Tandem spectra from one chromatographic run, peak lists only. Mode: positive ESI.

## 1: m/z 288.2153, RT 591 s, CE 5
|peak_mz|relative abundance|
|---:|---:|
|60.074|619|
|100.880|565|
|108.937|1000|
|127.103|714|
|142.958|595|
|161.035|548|
|174.869|381|
|177.135|476|
|185.055|857|
|192.952|524|
|197.127|524|
|204.877|357|
|219.997|452|
|234.930|428|
|236.226|452|
|251.055|786|
|260.761|786|
|288.212|553|

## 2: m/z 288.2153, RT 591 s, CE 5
|peak_mz|relative abundance|
|---:|---:|
|140.819|625|
|144.049|474|
|195.814|375|
|249.045|350|
|252.944|425|
|272.935|1000|

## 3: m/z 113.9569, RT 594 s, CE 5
|peak_mz|relative abundance|
|---:|---:|
|63.961|311|
|96.909|418|
|100.133|1000|
|108.120|311|

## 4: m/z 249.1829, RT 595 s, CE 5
|peak_mz|relative abundance|
|---:|---:|
|51.920|511|
|95.886|333|
|106.125|422|
|137.021|800|
|146.089|422|
|146.118|645|
|147.109|711|
|166.945|711|
|175.081|467|
|176.885|600|
|178.163|778|
|191.929|333|
|206.905|467|
|209.100|622|
|213.163|333|
|234.046|355|
|234.843|378|
|249.183|1000|

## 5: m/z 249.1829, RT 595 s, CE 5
|peak_mz|relative abundance|
|---:|---:|
|59.066|1000|
|94.066|672|
|168.853|284|
|184.777|254|
|195.077|418|
|205.177|297|
|208.009|284|
|230.103|224|
|231.167|328|
|231.177|463|

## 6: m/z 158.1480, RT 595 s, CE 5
|peak_mz|relative abundance|
|---:|---:|
|102.085|182|
|110.082|114|
|133.056|144|
|144.039|114|
|145.922|167|
|158.148|1000|

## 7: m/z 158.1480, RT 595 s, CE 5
|peak_mz|relative abundance|
|---:|---:|
|119.951|110|
|152.930|118|
|158.147|1000|

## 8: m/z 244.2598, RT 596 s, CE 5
|peak_mz|relative abundance|
|---:|---:|
|93.062|253|
|95.118|413|
|103.948|387|
|112.876|399|
|114.856|200|
|157.059|240|
|194.967|200|
|195.831|253|
|219.136|240|
|228.133|307|
|241.829|200|
|244.262|1000|

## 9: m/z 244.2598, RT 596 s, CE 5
|peak_mz|relative abundance|
|---:|---:|
|92.869|255|
|187.975|493|
|194.950|323|
|197.077|306|
|216.082|527|
|244.262|1000|

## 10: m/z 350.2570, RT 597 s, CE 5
|peak_mz|relative abundance|
|---:|---:|
|55.968|679|
|115.087|714|
|290.799|679|
|301.132|1000|
|350.259|857|

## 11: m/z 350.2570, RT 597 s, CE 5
|peak_mz|relative abundance|
|---:|---:|
|218.151|1000|
|287.203|590|
|332.848|410|

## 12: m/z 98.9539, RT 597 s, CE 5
|peak_mz|relative abundance|
|---:|---:|
|53.163|483|
|64.881|655|
|71.658|1000|
|72.249|581|
|74.094|752|
|74.163|552|
|79.535|685|
|94.770|517|
|95.202|679|

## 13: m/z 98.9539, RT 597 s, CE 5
|peak_mz|relative abundance|
|---:|---:|
|66.557|385|
|67.151|1000|

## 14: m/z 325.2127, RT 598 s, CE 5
|peak_mz|relative abundance|
|---:|---:|
|121.848|218|
|129.878|227|
|152.920|326|
|159.911|257|
|176.042|198|
|193.076|316|
|196.971|297|
|226.915|277|
|235.065|218|
|246.772|306|
|254.125|237|
|269.185|396|
|283.974|198|
|293.197|267|
|294.113|257|
|294.194|385|
|308.912|623|
|325.215|1000|

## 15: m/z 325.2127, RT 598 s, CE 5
|peak_mz|relative abundance|
|---:|---:|
|111.073|746|
|160.140|292|
|205.133|633|
|209.127|292|
|210.967|243|
|223.140|438|
|238.890|357|
|269.182|633|
|273.180|341|
|296.204|454|
|325.214|1000|

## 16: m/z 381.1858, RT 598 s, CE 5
|peak_mz|relative abundance|
|---:|---:|
|79.076|127|
|145.910|160|
|199.021|160|
|249.066|385|
|254.098|212|
|258.222|250|
|290.062|167|
|295.195|135|
|296.713|205|
|298.698|1000|
|331.680|115|
|335.650|115|
|337.748|186|
|342.402|173|
|346.675|115|
|365.213|186|
|366.129|135|
|381.180|862|

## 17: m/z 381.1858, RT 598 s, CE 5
|peak_mz|relative abundance|
|---:|---:|
|130.144|129|
|303.028|214|
|342.955|129|
|381.183|1000|

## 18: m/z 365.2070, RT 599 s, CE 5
|peak_mz|relative abundance|
|---:|---:|
|71.970|535|
|147.811|281|
|161.878|268|
|164.100|293|
|204.099|256|
|216.767|232|
|227.783|195|
|230.834|500|
|242.867|439|
|253.912|305|
|256.016|268|
|265.081|403|
|273.079|720|
|306.006|305|
|321.217|1000|
|324.116|220|
|325.152|427|
|350.181|305|

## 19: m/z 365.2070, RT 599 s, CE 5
|peak_mz|relative abundance|
|---:|---:|
|134.149|215|
|187.066|294|
|262.975|294|
|286.895|192|
|322.264|409|
|324.666|473|
|326.203|230|
|347.191|397|
|365.209|1000|

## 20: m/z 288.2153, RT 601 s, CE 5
|peak_mz|relative abundance|
|---:|---:|
|78.059|309|
|121.948|161|
|154.125|154|
|160.906|290|
|160.914|142|
|209.196|247|
|215.068|93|
|215.774|271|
|216.058|117|
|224.851|93|
|227.149|105|
|231.869|130|
|233.810|105|
|241.067|154|
|247.030|204|
|248.822|142|
|283.264|123|
|288.217|1000|

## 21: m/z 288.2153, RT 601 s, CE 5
|peak_mz|relative abundance|
|---:|---:|
|86.026|76|
|100.964|184|
|219.884|103|
|224.845|86|
|230.868|146|
|231.237|151|
|248.136|81|
|248.854|178|
|276.296|157|
|288.218|1000|

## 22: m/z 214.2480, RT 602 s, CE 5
|peak_mz|relative abundance|
|---:|---:|
|121.899|85|
|129.065|60|
|136.052|120|
|140.985|172|
|155.857|82|
|214.249|1000|

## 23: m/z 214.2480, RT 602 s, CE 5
|peak_mz|relative abundance|
|---:|---:|
|88.886|102|
|123.970|162|
|134.976|275|
|163.103|138|
|176.035|90|
|214.247|1000|

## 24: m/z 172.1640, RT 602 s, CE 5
|peak_mz|relative abundance|
|---:|---:|
|55.950|584|
|73.943|132|
|81.020|128|
|115.840|112|
|135.981|232|
|157.945|160|
|159.832|208|
|172.161|1000|

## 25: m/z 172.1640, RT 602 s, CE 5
|peak_mz|relative abundance|
|---:|---:|
|72.037|429|
|96.955|268|
|129.025|322|
|130.960|662|
|131.943|1000|
|157.097|268|
|172.164|983|

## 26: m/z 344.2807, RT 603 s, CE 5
|peak_mz|relative abundance|
|---:|---:|
|53.024|173|
|77.933|790|
|95.961|198|
|99.867|210|
|111.077|185|
|143.017|245|
|145.977|222|
|149.009|1000|
|149.032|469|
|164.141|210|
|225.119|284|
|262.724|185|
|288.117|346|
|338.658|198|
|344.281|704|

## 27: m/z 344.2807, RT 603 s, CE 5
|peak_mz|relative abundance|
|---:|---:|
|84.109|289|
|85.018|249|
|156.838|379|
|172.035|113|
|226.082|85|
|233.154|107|
|334.166|187|
|344.277|1000|
|344.285|641|

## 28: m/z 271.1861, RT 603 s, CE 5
|peak_mz|relative abundance|
|---:|---:|
|57.984|100|
|74.009|314|
|80.876|127|
|113.956|214|
|114.049|127|
|169.869|100|
|177.225|141|
|177.997|174|
|184.208|141|
|207.986|154|
|219.176|100|
|223.081|207|
|234.162|161|
|236.231|114|
|237.204|207|
|239.988|134|
|245.166|141|
|271.190|1000|

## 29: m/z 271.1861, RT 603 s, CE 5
|peak_mz|relative abundance|
|---:|---:|
|112.913|289|
|191.100|167|
|199.139|188|
|213.057|178|
|221.000|244|
|231.872|367|
|259.005|167|
|271.184|1000|

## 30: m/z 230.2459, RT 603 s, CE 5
|peak_mz|relative abundance|
|---:|---:|
|60.924|202|
|78.879|226|
|83.099|679|
|93.014|310|
|106.941|310|
|113.132|524|
|132.897|190|
|139.112|179|
|192.938|619|
|216.262|226|
|219.973|417|
|226.249|214|
|230.246|1000|

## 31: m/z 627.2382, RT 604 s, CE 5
|peak_mz|relative abundance|
|---:|---:|
|242.782|240|
|248.832|423|
|275.959|343|
|315.985|286|
|388.677|492|
|401.704|183|
|410.716|275|
|416.783|229|
|427.652|263|
|493.354|172|
|520.587|286|
|568.286|252|
|570.055|183|
|600.991|172|
|627.241|1000|

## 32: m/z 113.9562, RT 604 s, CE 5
|peak_mz|relative abundance|
|---:|---:|
|78.903|395|
|103.987|1000|
|104.962|790|
|109.950|549|
|113.956|391|

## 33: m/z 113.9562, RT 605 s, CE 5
|peak_mz|relative abundance|
|---:|---:|
|60.989|360|
|80.477|623|
|113.956|1000|

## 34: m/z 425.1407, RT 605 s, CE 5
|peak_mz|relative abundance|
|---:|---:|
|91.886|200|
|97.101|185|
|130.925|139|
|145.956|216|
|148.146|170|
|241.922|200|
|250.006|154|
|257.064|247|
|300.783|231|
|346.924|193|
|353.339|162|
|353.976|278|
|361.046|141|
|361.056|188|
|370.015|154|
|374.693|185|
|403.018|177|
|425.143|1000|

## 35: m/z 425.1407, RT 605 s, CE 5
|peak_mz|relative abundance|
|---:|---:|
|192.800|474|
|255.060|421|
|257.189|474|
|272.857|632|
|313.786|526|
|334.228|368|
|340.210|395|
|340.219|1000|
|379.716|447|
|408.172|447|
|422.114|395|

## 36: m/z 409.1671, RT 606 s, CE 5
|peak_mz|relative abundance|
|---:|---:|
|137.871|84|
|175.935|62|
|186.037|124|
|210.116|106|
|225.112|141|
|231.188|67|
|232.142|82|
|234.754|67|
|237.152|79|
|255.938|84|
|279.228|89|
|307.002|72|
|323.037|114|
|327.087|62|
|360.199|79|
|367.102|146|
|386.424|111|
|409.168|1000|

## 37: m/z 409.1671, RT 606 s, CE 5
|peak_mz|relative abundance|
|---:|---:|
|62.912|84|
|177.826|68|
|177.942|49|
|264.285|73|
|278.340|43|
|292.909|41|
|307.672|43|
|314.980|76|
|335.997|62|
|391.354|57|
|396.189|65|
|396.285|49|
|405.928|41|
|409.165|1000|

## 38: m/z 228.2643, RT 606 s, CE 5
|peak_mz|relative abundance|
|---:|---:|
|50.060|109|
|54.989|77|
|60.085|48|
|66.985|50|
|116.970|45|
|117.066|103|
|169.867|40|
|187.026|42|
|193.009|103|
|212.231|66|
|219.781|61|
|228.266|1000|

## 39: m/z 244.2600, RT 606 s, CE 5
|peak_mz|relative abundance|
|---:|---:|
|100.949|50|
|142.065|125|
|152.980|121|
|198.071|71|
|219.171|82|
|229.065|136|
|244.260|1000|

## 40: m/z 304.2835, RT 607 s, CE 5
|peak_mz|relative abundance|
|---:|---:|
|128.867|219|
|183.062|189|
|201.841|269|
|203.881|149|
|213.887|159|
|219.874|149|
|225.915|259|
|236.839|199|
|244.976|259|
|257.259|189|
|266.018|189|
|274.957|468|
|279.234|139|
|304.285|1000|

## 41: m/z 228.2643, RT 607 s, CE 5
|peak_mz|relative abundance|
|---:|---:|
|61.023|40|
|144.898|47|
|147.076|80|
|155.195|64|
|190.046|40|
|209.940|37|
|228.266|1000|

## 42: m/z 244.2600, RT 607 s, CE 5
|peak_mz|relative abundance|
|---:|---:|
|50.933|69|
|204.885|62|
|207.093|83|
|209.936|62|
|244.259|1000|

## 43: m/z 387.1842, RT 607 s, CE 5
|peak_mz|relative abundance|
|---:|---:|
|105.063|646|
|105.138|218|
|106.066|129|
|119.041|58|
|178.049|58|
|281.099|179|
|306.159|94|
|387.186|1000|

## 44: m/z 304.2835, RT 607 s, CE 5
|peak_mz|relative abundance|
|---:|---:|
|165.119|736|
|256.259|548|
|264.932|357|
|265.102|476|
|265.955|452|
|286.977|1000|
|291.810|619|
|304.286|381|

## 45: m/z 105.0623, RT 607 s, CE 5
|peak_mz|relative abundance|
|---:|---:|
|70.293|965|
|105.064|1000|

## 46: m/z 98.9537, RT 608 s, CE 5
|peak_mz|relative abundance|
|---:|---:|
|53.596|744|
|54.361|749|
|56.205|856|
|65.726|1000|
|79.680|727|
|84.301|727|
|84.926|682|
|98.954|682|

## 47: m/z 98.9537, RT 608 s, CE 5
|peak_mz|relative abundance|
|---:|---:|
|77.200|1000|

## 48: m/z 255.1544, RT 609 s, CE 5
|peak_mz|relative abundance|
|---:|---:|
|83.883|407|
|84.953|235|
|85.031|580|
|105.065|481|
|115.944|346|
|139.114|185|
|148.118|333|
|158.113|198|
|165.980|198|
|171.111|1000|
|176.035|185|
|186.915|207|
|220.866|284|
|223.860|185|
|255.153|815|

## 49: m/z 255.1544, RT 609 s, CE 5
|peak_mz|relative abundance|
|---:|---:|
|109.866|170|
|172.822|141|
|197.881|198|
|197.892|208|
|198.027|264|
|215.886|623|
|227.102|141|
|255.152|1000|

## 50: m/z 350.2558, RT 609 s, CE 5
|peak_mz|relative abundance|
|---:|---:|
|59.942|234|
|85.026|400|
|87.019|293|
|94.965|480|
|118.019|360|
|131.973|253|
|143.051|1000|
|174.996|200|
|178.184|227|
|256.169|227|
|264.828|493|
|270.336|586|
|280.321|315|
|280.328|327|
|286.148|413|
|338.174|253|
|348.101|626|
|350.256|753|

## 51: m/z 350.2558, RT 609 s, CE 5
|peak_mz|relative abundance|
|---:|---:|
|122.094|366|
|127.916|289|
|211.141|462|
|223.108|482|
|249.185|347|
|306.339|462|
|327.709|405|
|327.815|289|
|332.824|366|
|338.970|751|
|350.255|1000|
|350.260|409|

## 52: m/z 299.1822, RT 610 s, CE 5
|peak_mz|relative abundance|
|---:|---:|
|58.017|588|
|104.083|471|
|111.152|510|
|129.160|274|
|152.909|450|
|171.812|373|
|174.862|745|
|184.878|274|
|196.116|451|
|202.136|549|
|215.880|373|
|217.782|451|
|244.229|549|
|256.854|549|
|264.023|1000|
|273.777|490|
|289.182|667|
|299.182|941|

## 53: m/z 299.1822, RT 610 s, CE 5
|peak_mz|relative abundance|
|---:|---:|
|154.186|141|
|159.043|162|
|170.860|113|
|218.905|134|
|242.897|225|
|256.101|211|
|263.149|134|
|269.022|106|
|284.169|106|
|299.182|1000|

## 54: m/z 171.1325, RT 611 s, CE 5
|peak_mz|relative abundance|
|---:|---:|
|56.955|594|
|62.966|781|
|103.078|1000|
|122.003|719|
|137.848|688|
|140.868|500|

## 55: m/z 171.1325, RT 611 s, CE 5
|peak_mz|relative abundance|
|---:|---:|
|60.191|317|
|70.247|238|
|93.938|381|
|150.768|238|
|156.886|1000|
|171.133|349|

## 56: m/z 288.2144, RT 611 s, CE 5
|peak_mz|relative abundance|
|---:|---:|
|72.006|216|
|77.108|178|
|106.993|188|
|114.092|160|
|143.099|150|
|229.141|188|
|232.821|150|
|240.050|197|
|243.209|291|
|257.235|188|
|259.224|206|
|265.059|169|
|270.186|206|
|270.956|188|
|273.258|150|
|274.957|150|
|282.816|235|
|288.215|1000|

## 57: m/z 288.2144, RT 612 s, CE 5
|peak_mz|relative abundance|
|---:|---:|
|122.097|85|
|188.905|152|
|189.119|85|
|229.143|79|
|230.871|130|
|232.822|147|
|288.216|1000|

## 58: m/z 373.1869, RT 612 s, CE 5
|peak_mz|relative abundance|
|---:|---:|
|61.075|259|
|69.050|345|
|69.903|267|
|142.887|457|
|159.920|250|
|181.039|448|
|239.022|224|
|270.819|216|
|285.173|302|
|286.272|241|
|304.255|371|
|313.805|276|
|316.977|276|
|328.992|233|
|351.912|233|
|362.204|198|
|370.948|233|
|373.188|1000|

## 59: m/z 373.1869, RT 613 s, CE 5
|peak_mz|relative abundance|
|---:|---:|
|129.048|576|
|139.897|491|
|187.092|1000|
|188.096|288|
|216.043|491|
|216.887|695|
|221.834|288|
|227.128|271|
|278.061|407|
|293.013|542|
|293.096|610|
|301.811|322|
|316.101|254|
|356.803|390|
|362.031|661|
|373.188|424|

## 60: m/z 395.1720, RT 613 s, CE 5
|peak_mz|relative abundance|
|---:|---:|
|77.993|166|
|170.994|304|
|174.795|159|
|188.148|165|
|273.340|391|
|277.234|159|
|278.878|188|
|299.874|362|
|302.723|231|
|309.210|166|
|319.890|166|
|354.792|217|
|377.332|325|
|385.033|268|
|389.811|210|
|390.090|405|
|392.680|166|
|395.174|1000|

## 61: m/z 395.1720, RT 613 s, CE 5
|peak_mz|relative abundance|
|---:|---:|
|50.078|183|
|75.930|166|
|90.943|179|
|137.841|175|
|156.145|121|
|207.817|63|
|257.104|170|
|294.921|125|
|307.969|81|
|309.774|67|
|324.819|63|
|360.222|157|
|395.174|1000|

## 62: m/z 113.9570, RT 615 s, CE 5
|peak_mz|relative abundance|
|---:|---:|
|52.563|820|
|53.593|385|
|61.727|820|
|68.367|692|
|82.161|406|
|86.078|1000|
|103.240|402|
|105.938|385|
|111.433|359|

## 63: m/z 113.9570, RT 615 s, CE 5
|peak_mz|relative abundance|
|---:|---:|
|91.655|1000|

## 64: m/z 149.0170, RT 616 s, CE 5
|peak_mz|relative abundance|
|---:|---:|
|86.101|254|
|88.958|277|
|91.922|108|
|114.891|161|
|131.922|562|
|142.136|1000|
|149.016|497|
|149.020|234|

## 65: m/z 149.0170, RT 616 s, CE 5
|peak_mz|relative abundance|
|---:|---:|
|69.025|296|
|93.027|139|
|93.063|157|
|121.020|239|
|149.016|1000|

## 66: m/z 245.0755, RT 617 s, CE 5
|peak_mz|relative abundance|
|---:|---:|
|51.987|167|
|55.084|400|
|55.913|142|
|98.876|150|
|101.049|475|
|107.863|650|
|137.014|375|
|149.117|192|
|153.843|342|
|155.956|192|
|200.109|175|
|206.993|317|
|218.937|267|
|223.787|225|
|225.112|575|
|228.835|125|
|240.726|158|
|245.075|1000|

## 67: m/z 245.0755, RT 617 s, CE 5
|peak_mz|relative abundance|
|---:|---:|
|107.041|489|
|140.978|638|
|159.031|532|
|194.958|617|
|196.954|617|
|212.152|1000|
|221.742|511|

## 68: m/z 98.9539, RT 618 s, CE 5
|peak_mz|relative abundance|
|---:|---:|
|51.744|1000|

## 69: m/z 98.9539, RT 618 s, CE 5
|peak_mz|relative abundance|
|---:|---:|
|77.408|1000|

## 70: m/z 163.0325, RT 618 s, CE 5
|peak_mz|relative abundance|
|---:|---:|
|75.959|236|
|77.047|177|
|81.090|398|
|81.927|99|
|81.932|333|
|92.017|264|
|95.949|300|
|108.083|141|
|121.845|141|
|122.969|194|
|124.950|150|
|138.910|124|
|141.156|133|
|147.102|344|
|150.028|292|
|155.038|327|
|163.036|1000|

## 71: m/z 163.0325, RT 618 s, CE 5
|peak_mz|relative abundance|
|---:|---:|
|105.024|361|
|135.040|1000|
|163.032|783|

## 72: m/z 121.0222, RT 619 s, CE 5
|peak_mz|relative abundance|
|---:|---:|
|54.516|370|
|58.511|320|
|90.582|326|
|92.754|587|
|98.258|326|
|107.051|630|
|108.798|673|
|121.020|1000|

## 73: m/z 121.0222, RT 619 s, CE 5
|peak_mz|relative abundance|
|---:|---:|
|78.975|201|
|87.117|203|
|110.120|257|
|121.021|1000|

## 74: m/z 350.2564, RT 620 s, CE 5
|peak_mz|relative abundance|
|---:|---:|
|67.024|509|
|87.055|547|
|108.138|453|
|144.115|490|
|171.119|830|
|216.904|453|
|224.752|472|
|242.179|585|
|247.913|585|
|266.919|472|
|285.060|906|
|287.955|736|
|288.010|623|
|292.257|547|
|303.130|1000|
|303.888|472|
|318.986|943|
|333.875|868|

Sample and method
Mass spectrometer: Waters SYNAPT G2-S
